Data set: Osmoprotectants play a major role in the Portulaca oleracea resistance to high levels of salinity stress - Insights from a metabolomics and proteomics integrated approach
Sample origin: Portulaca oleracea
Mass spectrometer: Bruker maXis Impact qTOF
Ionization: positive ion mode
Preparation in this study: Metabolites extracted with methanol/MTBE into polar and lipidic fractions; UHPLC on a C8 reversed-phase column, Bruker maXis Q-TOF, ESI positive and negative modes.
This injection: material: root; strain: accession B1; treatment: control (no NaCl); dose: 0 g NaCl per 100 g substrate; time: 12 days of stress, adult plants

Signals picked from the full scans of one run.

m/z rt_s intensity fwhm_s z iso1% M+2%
290.9 1027 2.8e3 3 - - -
179.0 1027 2.8e3 9 - - -
107.5 1027 2.5e3 2 - - -
86.5 1028 1.3e4 3 - - -
183.0 1028 9.7e3 6 1 19 -
104.0 1028 3.9e3 3 - - -
126.0 1028 3.8e3 6 - - -
78.5 1028 2.7e3 1 - - -
114.0 1028 1.1e4 2 - - -
201.0 1028 1.0e4 6 - - -
173.0 1028 5.7e3 2 - - -
95.0 1028 4.6e3 15 - - -
155.0 1029 1.0e4 6 - - -
218.0 1029 2.9e3 7 - - -
202.0 1029 3.9e3 8 - - -
95.5 1029 5.7e3 30 - - -
154.0 1030 3.2e3 4 - - -
132.0 1030 1.4e4 4 - - -
160.0 1031 2.3e4 5 - - -
78.0 1031 1.9e4 15 - - -
87.0 1031 1.5e5 22 - - -
159.0 1031 1.2e4 5 - - -
83.0 1031 4.7e3 11 - - -
96.0 1032 5.7e4 22 - - -
98.5 1032 5.0e4 20 - - -
183.0 1032 6.1e3 10 - - -
172.0 1032 2.6e3 6 - - -
142.0 1032 4.1e4 26 - - -
295.9 1032 3.1e3 6 - - -
200.0 1032 2.8e3 14 - - -
131.0 1033 3.1e3 5 - - -
87.5 1033 9.9e3 13 - - -
196.0 1033 2.8e3 37 - - -
114.0 1034 2.6e4 20 - - -
160.0 1034 2.4e4 18 - - -
90.9 1034 5.5e3 23 - - -
264.9 1034 4.3e3 8 - - -
129.0 1034 4.0e3 34 - - -
177.0 1034 2.5e3 18 - - -
86.0 1035 8.6e3 18 - - -
246.9 1035 3.2e3 9 - - -
305.9 1035 4.7e3 7 - - -
338.0 1035 2.6e3 8 - - -
107.0 1036 9.0e3 27 - - -
107.5 1036 4.2e3 16 - - -
287.9 1036 3.7e3 8 - - -
219.0 1036 4.8e3 6 - - -
159.0 1036 1.3e4 9 - - -
218.0 1036 1.1e4 9 - - -
172.0 1036 3.1e3 3 - - -
204.0 1036 3.1e3 6 - - -
186.0 1037 1.9e4 34 - - -
177.0 1037 9.6e3 33 - - -
295.9 1037 2.9e3 2 - - -
105.0 1037 3.4e3 20 - - -
219.0 1037 4.8e3 22 - - -
102.1 1038 2.6e3 70 - - -
131.9 1038 1.2e4 3 - - -
149.9 1038 6.1e3 3 - - -
173.0 1038 5.9e3 4 - - -
133.9 1038 5.4e3 3 - - -
175.0 1038 3.0e3 5 - - -
190.0 1038 2.9e3 4 - - -
151.9 1038 2.6e3 3 - - -
148.9 1039 3.0e3 4 - - -
131.0 1040 4.2e3 11 - - -
172.0 1040 3.4e3 3 - - -
203.0 1041 1.6e4 37 - - -
218.0 1041 1.2e4 6 - - -
201.0 1041 1.0e4 27 - - -
241.9 1042 3.8e3 6 - - -
259.9 1042 3.6e3 6 - - -
236.0 1043 7.9e3 39 - - -
172.0 1043 3.4e3 3 - - -
176.0 1044 2.7e3 24 - - -
205.0 1045 5.8e3 32 - - -
238.0 1045 5.2e3 35 - - -
135.9 1047 4.1e3 32 - - -
220.0 1047 7.1e3 32 - - -
218.0 1048 1.2e4 22 - - -
187.0 1048 4.9e3 12 - - -
204.0 1048 3.3e3 12 - - -
121.1 1048 4.0e3 20 - - -
172.0 1049 3.1e3 6 - - -
178.0 1049 4.0e3 39 - - -
131.0 1050 4.0e3 9 - - -
183.0 1051 2.5e3 16 - - -
104.5 1051 2.6e3 26 - - -
84.1 1052 7.7e3 75 - - -
204.0 1052 2.8e3 3 - - -
174.0 1053 2.6e3 14 - - -
204.0 1055 3.4e3 7 - - -
201.0 1060 5.8e3 17 - - -
131.0 1061 3.5e3 12 - - -
132.0 1063 6.6e3 12 - - -
105.0 1202 2.6e3 4 - - -
